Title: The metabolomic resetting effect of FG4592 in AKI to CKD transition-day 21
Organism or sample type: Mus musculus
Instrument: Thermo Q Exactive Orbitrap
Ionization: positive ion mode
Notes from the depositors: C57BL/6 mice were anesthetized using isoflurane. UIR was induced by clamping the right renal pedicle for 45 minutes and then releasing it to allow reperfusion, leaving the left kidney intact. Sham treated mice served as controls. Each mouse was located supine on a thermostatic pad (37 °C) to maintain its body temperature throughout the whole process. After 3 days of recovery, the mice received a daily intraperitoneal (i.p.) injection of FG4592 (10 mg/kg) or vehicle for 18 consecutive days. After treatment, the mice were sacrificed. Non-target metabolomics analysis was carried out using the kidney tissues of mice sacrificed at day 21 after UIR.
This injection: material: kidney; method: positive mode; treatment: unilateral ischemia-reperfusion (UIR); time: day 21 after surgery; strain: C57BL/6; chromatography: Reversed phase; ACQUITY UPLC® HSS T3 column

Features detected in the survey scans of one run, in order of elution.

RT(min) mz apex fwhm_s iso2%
6.44 149.1 2.4e5 20 -
6.44 168.1 2.0e5 15 -
6.46 137.0 3.6e6 16 -
6.46 734.3 3.3e6 5 -
6.46 304.2 9.7e5 6 -
6.46 224.1 7.4e5 11 22
6.46 164.0 2.4e5 8 -
6.46 100.1 2.2e5 25 -
6.46 228.2 2.1e5 17 -
6.51 299.1 2.8e6 5 -
6.51 136.1 2.2e6 8 -
6.51 205.1 2.0e6 9 -
6.51 221.2 1.7e6 8 -
6.51 349.1 3.1e5 6 -
6.51 152.1 2.7e5 14 -
6.51 174.1 2.3e5 22 -
6.54 367.1 3.0e6 8 -
6.54 256.8 2.3e6 6 -
6.54 384.8 1.4e6 6 -
6.54 257.2 1.2e6 6 -
6.54 284.2 8.0e5 5 -
6.54 193.1 7.1e5 6 -
6.54 239.1 7.0e5 5 -
6.54 385.3 6.8e5 6 -
6.54 314.2 6.3e5 5 -
6.54 148.0 5.7e5 6 -
6.54 195.1 4.9e5 6 -
6.54 129.1 4.6e5 29 -
6.54 325.2 4.6e5 12 -
6.54 255.1 3.7e5 6 -
6.54 192.0 3.0e5 11 -
6.54 245.2 2.5e5 5 -
6.54 141.1 2.0e5 14 -
6.56 229.2 2.3e6 6 -
6.56 304.2 1.9e6 8 -
6.56 111.1 6.3e5 46 -
6.56 349.7 3.3e5 9 -
6.56 135.1 2.0e5 8 -
6.59 304.1 1.7e6 8 -
6.59 123.1 1.4e6 14 15
6.59 276.2 6.4e5 5 -
6.59 261.1 5.1e5 9 -
6.59 269.1 2.8e5 8 -
6.59 157.0 2.4e5 52 -
6.62 107.1 5.2e5 12 -
6.62 129.1 4.4e5 9 -
6.62 128.1 2.9e5 9 -
6.62 208.1 2.1e5 5 -
6.64 171.1 2.1e6 11 -
6.64 113.0 1.7e6 56 -
6.64 146.1 1.2e6 6 -
6.64 413.1 1.2e6 5 -
6.64 247.1 8.2e5 8 -
6.64 206.1 8.0e5 14 -
6.64 115.1 2.6e5 15 -
6.64 137.1 2.6e5 18 -
6.64 99.1 2.5e5 27 -
6.64 182.1 2.3e5 26 -
6.64 293.2 2.0e5 6 -
6.67 118.1 4.3e6 6 -
6.67 137.0 3.0e6 9 -
6.67 123.1 1.3e6 9 -
6.67 144.1 8.6e5 18 -
6.67 224.1 6.3e5 10 -
6.67 188.1 3.4e5 7 -
6.67 152.1 2.4e5 19 -
6.67 374.0 2.1e5 9 -
6.69 206.0 3.9e6 6 -
6.69 159.1 2.1e6 4 -
6.69 144.1 1.6e6 16 -
6.69 381.1 1.3e6 6 -
6.69 183.0 5.6e5 10 -
6.69 138.1 3.8e5 21 -
6.69 377.2 3.1e5 13 -
6.69 174.1 2.4e5 13 -
6.72 409.2 3.0e6 4 -
6.72 130.1 2.7e6 6 -
6.72 170.1 2.6e6 9 -
6.72 209.1 2.2e6 6 -
6.72 160.1 2.2e6 7 -
6.72 385.3 2.2e6 4 -
6.72 254.2 2.1e6 6 -
6.72 171.1 2.0e6 9 5
6.72 155.0 1.9e6 6 6
6.72 154.0 1.5e6 6 -
6.72 143.1 1.3e6 6 -
6.72 206.1 1.3e6 4 -
6.72 190.1 1.2e6 4 -
6.72 147.1 1.0e6 4 -
6.72 337.1 9.6e5 6 -
6.72 768.5 9.5e5 4 -
6.72 142.1 9.1e5 6 -
6.72 227.1 6.2e5 6 -
6.72 221.1 5.9e5 12 -
6.72 107.1 5.8e5 29 -
6.72 348.1 5.6e5 13 -
6.72 178.1 5.5e5 6 -
6.72 190.1 4.4e5 6 -
6.72 217.2 3.1e5 30 -
6.72 131.1 2.8e5 4 -
6.72 237.1 2.5e5 6 -
6.72 185.1 2.2e5 67 -
6.74 257.2 2.8e6 6 -
6.74 132.1 2.8e6 6 -
6.74 116.1 2.0e6 13 -
6.74 170.1 1.5e6 6 -
6.74 200.1 1.5e6 9 -
6.74 130.1 1.5e6 13 -
6.74 127.0 1.4e6 33 -
6.74 231.1 1.4e6 4 -
6.74 224.1 9.5e5 12 -
6.74 143.1 8.2e5 6 -
6.74 199.2 6.7e5 50 -
6.74 130.1 6.7e5 9 -
6.74 114.1 5.4e5 72 -
6.74 786.2 5.3e5 10 -
6.74 322.0 5.3e5 6 -
6.74 154.1 4.5e5 7 -
6.74 140.1 4.1e5 20 -
6.74 195.1 3.9e5 7 -
6.74 129.1 3.6e5 71 -
6.74 287.1 3.1e5 390 -
6.74 115.1 2.8e5 7 -
6.76 157.0 4.0e6 6 -
6.76 119.1 2.9e6 6 -
6.76 141.0 1.8e6 7 -
6.76 137.0 1.0e6 7 -
6.76 126.1 8.1e5 46 -
6.76 143.0 7.7e5 366 -
6.76 243.1 7.0e5 7 -
6.76 117.1 7.0e5 4 -
6.76 221.1 5.2e5 38 -
6.76 276.2 4.0e5 7 -
6.76 249.1 3.8e5 10 -
6.76 319.0 3.0e5 12 -
6.76 178.0 3.0e5 7 -
6.76 196.1 2.9e5 10 -
6.79 137.0 3.2e6 6 -
6.79 102.1 1.8e6 7 -
6.79 111.0 1.1e6 6 -
6.79 153.0 8.1e5 89 -
6.79 136.1 7.6e5 12 -
6.79 167.0 6.1e5 12 -
6.79 111.1 5.7e5 16 -
6.79 223.1 5.6e5 37 -
6.79 338.1 3.5e5 6 -
6.79 165.0 2.3e5 10 -
6.79 854.9 2.3e5 10 -
6.81 710.1 2.4e6 9 -
6.81 710.2 2.0e6 8 -
6.81 828.3 1.2e6 8 -
6.81 710.3 9.9e5 11 -
6.81 621.6 9.7e5 8 -
6.81 621.4 9.5e5 9 -
6.81 709.7 9.2e5 9 -
6.81 128.1 8.3e5 5 -
6.81 621.2 7.2e5 9 -
6.81 733.2 6.6e5 6 -
6.81 733.1 6.3e5 6 -
6.81 439.1 5.8e5 13 -
6.81 90.5 5.2e5 18 -
6.81 732.9 5.0e5 8 -
6.81 679.2 4.6e5 11 -
6.81 627.9 4.5e5 6 -
6.81 99.5 3.4e5 18 -
6.81 733.5 2.6e5 8 -
6.81 163.0 2.5e5 15 -
6.81 679.5 2.4e5 14 -
6.81 792.1 2.3e5 12 -
6.81 660.6 2.3e5 12 -
6.81 855.0 2.3e5 9 -
6.84 137.0 3.2e6 25 -
6.84 709.9 2.5e6 9 -
6.84 709.8 1.8e6 8 -
6.84 828.1 1.3e6 9 -
6.84 166.1 1.1e6 66 -
6.84 621.3 1.1e6 8 -
6.84 827.9 1.0e6 9 -
6.84 828.4 8.6e5 9 -
6.84 114.0 6.9e5 295 -
6.84 167.0 6.5e5 32 -
6.84 710.5 5.3e5 12 -
6.84 827.8 4.9e5 9 -
6.84 679.1 3.9e5 8 -
6.84 621.8 3.6e5 6 -
6.84 628.0 3.3e5 9 -
6.84 679.4 3.0e5 8 -
6.84 621.1 2.9e5 9 -
6.84 678.9 2.8e5 9 -
6.84 828.8 2.7e5 9 -
6.84 792.3 2.6e5 8 -
6.84 117.1 2.2e5 14 -
6.84 250.1 2.0e5 8 -
6.86 293.2 2.1e6 6 -
6.86 585.4 1.2e6 5 -
6.86 120.1 6.2e5 8 -
6.86 791.9 2.4e5 9 -
6.86 628.1 2.2e5 8 -
6.89 574.5 4.2e6 5 -
6.89 574.7 3.5e6 5 -
